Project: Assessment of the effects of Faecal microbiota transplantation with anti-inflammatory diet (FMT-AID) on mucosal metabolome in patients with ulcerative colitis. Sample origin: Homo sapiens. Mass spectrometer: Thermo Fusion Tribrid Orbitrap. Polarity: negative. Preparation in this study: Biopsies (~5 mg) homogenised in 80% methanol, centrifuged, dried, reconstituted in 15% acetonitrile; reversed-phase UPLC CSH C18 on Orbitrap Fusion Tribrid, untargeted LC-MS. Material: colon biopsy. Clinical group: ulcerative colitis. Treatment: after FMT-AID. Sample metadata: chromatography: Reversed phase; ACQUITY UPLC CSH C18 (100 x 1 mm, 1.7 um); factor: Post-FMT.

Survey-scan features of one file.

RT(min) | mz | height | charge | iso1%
11.09 | 510.293 | 2.9e4 | - | -
11.09 | 765.529 | 2.4e4 | - | -
11.09 | 511.306 | 2.2e4 | - | -
11.09 | 355.265 | 2.0e4 | - | -
11.09 | 339.212 | 1.8e4 | - | -
11.09 | 133.014 | 1.8e4 | - | -
11.09 | 260.032 | 1.5e4 | - | -
11.09 | 698.468 | 1.2e4 | - | -
11.12 | 271.228 | 1.7e5 | - | -
11.12 | 327.255 | 1.3e5 | 1 | 19
11.12 | 349.237 | 1.3e5 | 1 | 16
11.12 | 136.892 | 1.3e5 | - | -
11.12 | 341.196 | 1.2e5 | 1 | 21
11.12 | 429.180 | 5.1e4 | - | -
11.12 | 135.895 | 4.4e4 | - | -
11.12 | 257.213 | 4.1e4 | - | -
11.12 | 571.500 | 3.4e4 | 1 | 42
11.12 | 379.180 | 3.3e4 | - | -
11.12 | 397.170 | 3.2e4 | - | -
11.12 | 417.225 | 3.0e4 | - | -
11.12 | 313.275 | 2.9e4 | - | -
11.12 | 586.534 | 2.8e4 | - | -
11.12 | 397.228 | 2.5e4 | - | -
11.12 | 325.173 | 2.4e4 | - | -
11.12 | 132.900 | 1.8e4 | - | -
11.12 | 137.892 | 1.6e4 | - | -
11.12 | 459.216 | 1.3e4 | - | -
11.14 | 574.499 | 2.3e5 | - | -
11.14 | 460.285 | 1.4e5 | 1 | 24
11.14 | 249.150 | 1.2e5 | 1 | 17
11.14 | 513.323 | 7.6e4 | - | -
11.14 | 115.923 | 5.7e4 | - | -
11.14 | 602.522 | 5.4e4 | - | -
11.14 | 353.216 | 4.1e4 | - | -
11.14 | 166.999 | 3.6e4 | - | -
11.14 | 100.935 | 3.5e4 | - | -
11.14 | 393.279 | 2.9e4 | - | -
11.14 | 577.499 | 2.8e4 | - | -
11.14 | 314.168 | 2.8e4 | - | -
11.14 | 311.159 | 2.3e4 | - | -
11.14 | 431.176 | 2.0e4 | - | -
11.14 | 339.189 | 1.9e4 | - | -
11.14 | 556.496 | 1.6e4 | - | -
11.14 | 570.486 | 1.5e4 | - | -
11.14 | 115.004 | 1.4e4 | - | -
11.14 | 80.280 | 1.2e4 | - | -
11.14 | 297.144 | 1.2e4 | - | -
11.14 | 162.020 | 1.1e4 | - | -
11.17 | 492.347 | 4.3e4 | - | -
11.17 | 403.307 | 2.9e4 | - | -
11.20 | 77.270 | 1.5e5 | - | -
11.20 | 717.412 | 8.9e4 | 1 | 53
11.20 | 596.299 | 8.3e4 | - | -
11.20 | 77.381 | 6.2e4 | - | -
11.20 | 77.271 | 6.1e4 | - | -
11.20 | 478.330 | 5.1e4 | - | -
11.20 | 827.382 | 2.8e4 | - | -
11.20 | 639.443 | 1.4e4 | - | -
11.23 | 634.336 | 1.6e5 | 1 | 31
11.23 | 485.070 | 9.9e4 | - | -
11.23 | 556.319 | 9.5e4 | - | -
11.23 | 652.294 | 4.0e4 | - | -
11.23 | 506.327 | 3.4e4 | - | -
11.23 | 688.494 | 1.2e4 | - | -
11.26 | 578.221 | 1.0e5 | - | -
11.26 | 239.060 | 4.2e4 | - | -
11.26 | 495.407 | 1.7e4 | - | -
11.26 | 379.217 | 1.6e4 | - | -
11.29 | 601.518 | 1.5e5 | - | -
11.29 | 506.290 | 7.3e4 | - | -
11.29 | 576.495 | 6.5e4 | - | -
11.29 | 478.275 | 4.3e4 | - | -
11.29 | 478.312 | 3.9e4 | - | -
11.29 | 603.525 | 1.2e4 | - | -
11.29 | 546.467 | 1.2e4 | - | -
11.31 | 361.216 | 1.9e5 | 1 | 19
11.31 | 670.474 | 1.6e5 | 1 | 50
11.31 | 399.253 | 9.1e4 | 1 | 28
11.31 | 575.502 | 8.3e4 | - | -
11.31 | 333.221 | 3.0e4 | - | -
11.31 | 339.175 | 2.9e4 | - | -
11.31 | 367.242 | 2.7e4 | - | -
11.31 | 285.127 | 2.6e4 | - | -
11.31 | 325.196 | 2.0e4 | - | -
11.31 | 663.538 | 2.0e4 | - | -
11.31 | 381.338 | 2.0e4 | - | -
11.31 | 552.333 | 1.7e4 | - | -
11.31 | 429.196 | 1.4e4 | - | -
11.31 | 227.129 | 1.2e4 | - | -
11.34 | 265.158 | 1.2e5 | 1 | 15
11.34 | 513.276 | 8.7e4 | - | -
11.34 | 309.175 | 5.9e4 | - | -
11.34 | 616.364 | 4.6e4 | - | -
11.34 | 473.284 | 4.2e4 | - | -
11.34 | 768.548 | 4.0e4 | - | -
11.34 | 283.138 | 3.6e4 | - | -
11.34 | 375.231 | 3.5e4 | - | -
11.34 | 392.209 | 3.4e4 | - | -
11.34 | 774.548 | 3.2e4 | 1 | 62
11.34 | 80.279 | 3.1e4 | - | -
11.34 | 557.459 | 3.1e4 | - | -
11.34 | 598.519 | 3.0e4 | - | -
11.34 | 810.568 | 2.7e4 | 1 | 41
11.34 | 623.539 | 1.7e4 | - | -
11.34 | 381.248 | 1.7e4 | - | -
11.34 | 600.516 | 1.6e4 | - | -
11.34 | 744.547 | 1.6e4 | - | -
11.34 | 822.441 | 1.3e4 | - | -
11.34 | 103.004 | 1.3e4 | - | -
11.34 | 447.185 | 1.2e4 | - | -
11.37 | 309.281 | 1.5e5 | 1 | 21
11.37 | 509.290 | 1.1e5 | - | -
11.37 | 524.337 | 9.3e4 | - | -
11.37 | 409.206 | 8.0e4 | - | -
11.37 | 434.305 | 5.6e4 | - | -
11.37 | 741.529 | 5.3e4 | - | -
11.37 | 751.535 | 4.4e4 | - | -
11.37 | 790.542 | 4.3e4 | 1 | 46
11.37 | 851.566 | 4.2e4 | - | -
11.37 | 418.246 | 3.0e4 | - | -
11.37 | 668.477 | 2.6e4 | - | -
11.37 | 855.598 | 2.4e4 | - | -
11.37 | 534.358 | 1.9e4 | - | -
11.37 | 627.533 | 1.9e4 | - | -
11.37 | 557.290 | 1.8e4 | - | -
11.37 | 408.217 | 1.8e4 | - | -
11.37 | 604.509 | 1.7e4 | - | -
11.37 | 337.206 | 1.7e4 | - | -
11.37 | 422.231 | 1.6e4 | - | -
11.37 | 77.613 | 1.4e4 | - | -
11.40 | 554.348 | 8.2e4 | - | -
11.40 | 337.312 | 7.8e4 | 1 | 22
11.40 | 333.257 | 3.8e4 | - | -
11.40 | 436.302 | 3.6e4 | - | -
11.40 | 182.046 | 1.6e4 | - | -
11.40 | 387.328 | 1.6e4 | - | -
11.40 | 143.035 | 1.4e4 | - | -
11.40 | 533.290 | 1.2e4 | - | -
11.40 | 383.318 | 1.1e4 | - | -
11.43 | 390.315 | 2.1e5 | 1 | 21
11.43 | 419.303 | 1.9e5 | 1 | 22
11.43 | 504.272 | 1.6e5 | 1 | 20
11.43 | 327.128 | 8.5e4 | - | -
11.43 | 417.335 | 6.4e4 | - | -
11.43 | 536.210 | 4.8e4 | - | -
11.43 | 409.273 | 4.3e4 | - | -
11.43 | 384.255 | 3.0e4 | - | -
11.43 | 486.300 | 2.9e4 | - | -
11.43 | 468.311 | 2.6e4 | - | -
11.43 | 327.291 | 2.5e4 | - | -
11.43 | 375.133 | 2.5e4 | - | -
11.43 | 492.311 | 1.7e4 | - | -
11.43 | 342.266 | 1.4e4 | - | -
11.43 | 249.153 | 1.0e4 | - | -
11.46 | 592.364 | 1.7e5 | 1 | 30
11.46 | 227.202 | 1.3e5 | - | -
11.46 | 401.144 | 1.1e5 | - | -
11.46 | 369.206 | 1.0e5 | - | -
11.46 | 478.331 | 5.7e4 | - | -
11.46 | 437.238 | 3.6e4 | - | -
11.46 | 263.166 | 2.6e4 | - | -
11.46 | 449.151 | 2.1e4 | - | -
11.46 | 595.496 | 1.5e4 | - | -
11.46 | 516.347 | 1.4e4 | - | -
11.46 | 294.184 | 1.4e4 | - | -
11.46 | 474.287 | 1.3e4 | - | -
11.49 | 740.526 | 1.2e5 | - | -
11.49 | 354.151 | 4.6e4 | - | -
11.49 | 427.180 | 4.3e4 | - | -
11.49 | 736.531 | 4.1e4 | - | -
11.49 | 395.242 | 3.4e4 | - | -
11.49 | 83.170 | 2.9e4 | - | -
11.49 | 359.296 | 2.8e4 | - | -
11.49 | 720.271 | 2.7e4 | - | -
11.49 | 295.138 | 2.4e4 | - | -
11.49 | 554.327 | 2.4e4 | - | -
11.49 | 489.287 | 2.4e4 | - | -
11.49 | 339.254 | 1.7e4 | - | -
11.49 | 435.289 | 1.7e4 | - | -
11.49 | 546.394 | 1.5e4 | - | -
11.49 | 786.568 | 1.4e4 | - | -
11.52 | 277.218 | 1.6e5 | - | -
11.52 | 526.353 | 1.5e5 | 1 | 28
11.52 | 508.342 | 9.5e4 | 1 | 29
11.52 | 789.227 | 6.3e4 | 1 | 45
11.52 | 854.595 | 4.7e4 | - | -
11.52 | 377.143 | 3.4e4 | - | -
11.52 | 696.489 | 2.1e4 | - | -
11.52 | 319.265 | 1.9e4 | - | -
11.52 | 339.213 | 1.9e4 | - | -
11.52 | 441.254 | 1.6e4 | - | -
11.52 | 297.163 | 1.3e4 | - | -
11.52 | 342.183 | 1.3e4 | - | -
11.52 | 276.173 | 1.1e4 | - | -
11.52 | 173.118 | 1.1e4 | - | -
11.55 | 850.563 | 8.6e4 | - | -
11.55 | 548.410 | 2.1e4 | - | -
11.55 | 291.165 | 1.8e4 | - | -
11.55 | 885.552 | 1.6e4 | - | -
11.55 | 690.510 | 1.4e4 | - | -
11.55 | 185.118 | 1.4e4 | - | -
11.55 | 686.515 | 1.3e4 | - | -
11.58 | 746.515 | 2.2e5 | 1 | 54
11.58 | 830.594 | 1.5e5 | 1 | 52
11.58 | 724.531 | 1.3e5 | 1 | 56
11.58 | 369.175 | 6.3e4 | - | -
11.58 | 309.154 | 3.8e4 | - | -
11.58 | 269.249 | 3.5e4 | - | -
11.58 | 489.254 | 3.4e4 | - | -
11.58 | 728.526 | 3.1e4 | 1 | 44
11.58 | 614.538 | 2.9e4 | - | -
11.58 | 171.947 | 2.3e4 | - | -
11.58 | 355.196 | 2.2e4 | - | -
11.58 | 612.523 | 1.7e4 | - | -
11.58 | 300.153 | 1.5e4 | - | -
11.60 | 443.249 | 1.2e5 | 1 | 25
11.60 | 568.364 | 7.6e4 | - | -
11.60 | 370.297 | 4.8e4 | - | -
11.60 | 737.537 | 3.1e4 | - | -
11.60 | 491.361 | 2.0e4 | - | -
11.60 | 553.496 | 1.4e4 | - | -
11.60 | 276.161 | 1.2e4 | - | -
11.60 | 179.035 | 1.1e4 | - | -
11.63 | 530.288 | 8.6e4 | 1 | 24
11.63 | 621.523 | 4.5e4 | 1 | 39
11.63 | 562.226 | 2.9e4 | - | -
11.63 | 762.575 | 2.4e4 | - | -
11.63 | 410.329 | 2.4e4 | - | -
11.63 | 703.280 | 2.2e4 | - | -
11.63 | 325.149 | 1.4e4 | - | -
11.63 | 714.510 | 1.4e4 | - | -
11.66 | 852.579 | 7.4e4 | 1 | 50
11.66 | 610.543 | 5.5e4 | 1 | 40
11.66 | 626.538 | 4.6e4 | 1 | 30
11.66 | 492.311 | 3.6e4 | - | -
11.66 | 598.543 | 2.7e4 | - | -
11.66 | 536.506 | 2.2e4 | - | -
11.66 | 455.248 | 1.9e4 | - | -
11.66 | 580.496 | 1.8e4 | - | -
11.66 | 609.559 | 1.5e4 | - | -
11.66 | 162.020 | 1.3e4 | - | -
11.69 | 253.218 | 1.2e5 | 1 | 16
11.69 | 828.578 | 1.1e5 | 1 | 48
11.69 | 407.188 | 7.4e4 | 1 | 25
11.69 | 353.143 | 5.7e4 | - | -
11.69 | 530.326 | 5.3e4 | 1 | 36
11.69 | 173.468 | 2.5e4 | - | -
11.69 | 672.509 | 2.2e4 | - | -
11.69 | 311.180 | 2.1e4 | - | -
11.69 | 321.205 | 1.9e4 | - | -
11.69 | 600.522 | 1.6e4 | - | -
11.72 | 307.265 | 1.4e5 | 1 | 16
11.72 | 146.923 | 1.1e5 | - | -
11.72 | 194.924 | 7.4e4 | - | -
11.72 | 260.917 | 6.5e4 | - | -
11.72 | 744.425 | 4.7e4 | 1 | 51
11.72 | 327.164 | 4.3e4 | - | -
11.72 | 552.465 | 3.8e4 | - | -
11.72 | 353.307 | 2.9e4 | - | -
11.72 | 401.149 | 2.5e4 | - | -
11.72 | 375.276 | 2.5e4 | - | -
11.72 | 824.547 | 2.4e4 | - | -
11.72 | 383.176 | 2.0e4 | - | -
11.72 | 150.934 | 1.4e4 | - | -
11.72 | 582.484 | 1.4e4 | - | -
11.72 | 640.517 | 1.2e4 | - | -
11.72 | 816.578 | 1.2e4 | - | -
11.72 | 278.875 | 1.1e4 | - | -
11.74 | 552.369 | 1.5e5 | 1 | 30
11.74 | 800.547 | 3.3e4 | - | -
11.74 | 498.291 | 2.1e4 | - | -
11.74 | 311.161 | 1.6e4 | - | -
11.74 | 622.411 | 1.4e4 | - | -
11.74 | 459.215 | 1.2e4 | - | -
11.74 | 83.063 | 1.1e4 | - | -
11.77 | 450.300 | 1.2e5 | 1 | 24
11.77 | 695.430 | 7.0e4 | - | -
11.77 | 574.424 | 6.2e4 | 1 | 38
11.77 | 540.332 | 4.7e4 | - | -
11.77 | 401.292 | 3.1e4 | - | -
11.77 | 319.228 | 2.0e4 | - | -
11.77 | 872.566 | 1.9e4 | - | -
11.77 | 621.308 | 1.6e4 | - | -
11.77 | 217.953 | 1.4e4 | - | -
11.77 | 461.160 | 1.4e4 | - | -
11.77 | 812.584 | 1.2e4 | - | -
11.77 | 298.247 | 1.1e4 | - | -
11.80 | 192.929 | 2.0e5 | - | -
11.80 | 776.547 | 8.5e4 | 1 | 49
11.80 | 660.371 | 7.5e4 | 1 | 42
11.80 | 471.243 | 7.1e4 | 1 | 30
11.80 | 322.887 | 4.8e4 | - | -
11.80 | 102.933 | 4.4e4 | - | -
11.80 | 650.499 | 4.3e4 | 1 | 38
11.80 | 178.949 | 3.8e4 | - | -
11.80 | 148.939 | 3.8e4 | - | -
11.80 | 372.902 | 3.7e4 | - | -
11.80 | 426.227 | 3.1e4 | - | -
11.80 | 815.555 | 2.9e4 | - | -
11.80 | 380.160 | 2.3e4 | - | -
11.80 | 544.269 | 1.8e4 | - | -
11.80 | 455.143 | 1.7e4 | - | -
11.80 | 870.551 | 1.6e4 | - | -
11.80 | 324.883 | 1.6e4 | - | -
11.80 | 161.948 | 1.5e4 | - | -
11.80 | 174.960 | 1.5e4 | - | -
11.80 | 66.611 | 1.1e4 | - | -
11.80 | 228.964 | 1.1e4 | - | -
11.83 | 393.173 | 1.1e5 | 1 | 20
11.83 | 464.316 | 1.0e5 | 1 | 24
11.83 | 146.961 | 9.6e4 | - | -
11.83 | 160.977 | 9.1e4 | - | -
11.83 | 571.290 | 8.4e4 | 1 | 27
11.83 | 341.180 | 7.3e4 | - | -
11.83 | 365.141 | 7.1e4 | 1 | 19
11.83 | 597.306 | 6.1e4 | 1 | 37
11.83 | 512.270 | 4.4e4 | - | -
11.83 | 148.919 | 4.3e4 | - | -
11.83 | 130.983 | 3.5e4 | - | -
11.83 | 367.159 | 2.9e4 | - | -
11.83 | 816.535 | 2.4e4 | 1 | 43
11.83 | 666.464 | 2.2e4 | - | -
11.83 | 510.254 | 2.1e4 | - | -
11.83 | 595.291 | 1.8e4 | - | -
11.83 | 894.550 | 1.6e4 | - | -
11.83 | 447.135 | 1.5e4 | - | -
11.83 | 458.862 | 1.3e4 | - | -
11.83 | 90.933 | 1.3e4 | - | -
11.83 | 738.542 | 1.1e4 | - | -
11.83 | 168.989 | 1.1e4 | - | -
11.83 | 411.095 | 1.1e4 | - | -
11.86 | 172.991 | 1.1e5 | - | -
11.86 | 522.285 | 1.1e5 | 1 | 27
11.86 | 619.291 | 1.0e5 | 1 | 31
11.86 | 304.915 | 8.4e4 | - | -
11.86 | 328.904 | 6.5e4 | - | -
11.86 | 260.903 | 4.3e4 | - | -
11.86 | 528.265 | 3.1e4 | - | -
11.86 | 419.258 | 2.8e4 | - | -
11.86 | 390.875 | 2.7e4 | - | -
11.86 | 155.002 | 2.4e4 | - | -
11.86 | 330.900 | 2.2e4 | - | -
11.86 | 289.149 | 1.8e4 | - | -
11.86 | 447.145 | 1.6e4 | - | -
11.86 | 792.535 | 1.6e4 | - | -
11.86 | 312.973 | 1.2e4 | - | -
11.86 | 496.269 | 1.1e4 | - | -
11.89 | 599.322 | 8.1e4 | 1 | 30
11.89 | 226.966 | 7.4e4 | - | -
11.89 | 409.237 | 6.1e4 | 1 | 23
11.89 | 198.932 | 4.5e4 | - | -
11.89 | 110.976 | 3.5e4 | - | -
11.89 | 436.256 | 3.3e4 | - | -
11.89 | 437.269 | 2.8e4 | - | -
11.89 | 294.954 | 2.8e4 | - | -
11.89 | 262.912 | 2.2e4 | - | -
11.89 | 182.900 | 2.0e4 | - | -
11.89 | 369.128 | 1.7e4 | - | -
11.89 | 441.128 | 1.7e4 | - | -
11.89 | 254.623 | 1.4e4 | - | -
11.89 | 171.012 | 1.4e4 | - | -
11.89 | 126.890 | 1.3e4 | - | -
11.89 | 433.129 | 1.3e4 | - | -
11.92 | 310.932 | 1.5e5 | - | -
11.92 | 546.283 | 3.6e4 | 1 | 33
11.92 | 124.894 | 3.2e4 | - | -
11.92 | 136.894 | 2.2e4 | - | -
11.92 | 328.890 | 2.2e4 | - | -
11.92 | 578.348 | 1.8e4 | - | -
11.92 | 260.032 | 1.5e4 | - | -
11.92 | 203.002 | 1.4e4 | - | -
11.92 | 355.112 | 1.2e4 | - | -
11.94 | 187.007 | 3.3e4 | - | -
11.94 | 288.937 | 2.6e4 | - | -
11.94 | 159.947 | 2.1e4 | - | -
11.94 | 175.969 | 1.7e4 | - | -
11.94 | 134.875 | 1.6e4 | - | -
11.94 | 174.952 | 1.5e4 | - | -
11.94 | 153.019 | 1.4e4 | - | -
11.94 | 336.160 | 1.4e4 | - | -
11.94 | 102.938 | 1.3e4 | - | -
11.94 | 383.144 | 1.3e4 | - | -
11.94 | 188.986 | 1.3e4 | - | -
11.97 | 168.836 | 8.6e4 | - | -
11.97 | 172.830 | 6.6e4 | - | -
11.97 | 136.863 | 3.3e4 | - | -
11.97 | 257.049 | 2.6e4 | - | -
11.97 | 136.872 | 2.5e4 | - | -
11.97 | 130.946 | 1.8e4 | - | -
11.97 | 174.960 | 1.4e4 | - | -
11.97 | 197.009 | 1.4e4 | - | -
12.00 | 170.833 | 1.4e5 | - | -
12.00 | 191.946 | 1.4e5 | - | -
12.00 | 98.939 | 1.2e5 | - | -
12.00 | 133.923 | 8.8e4 | - | -
12.00 | 102.932 | 6.6e4 | - | -
12.00 | 207.012 | 5.4e4 | - | -
12.00 | 209.919 | 1.9e4 | - | -
12.00 | 134.922 | 1.8e4 | - | -
12.00 | 212.002 | 1.5e4 | - | -
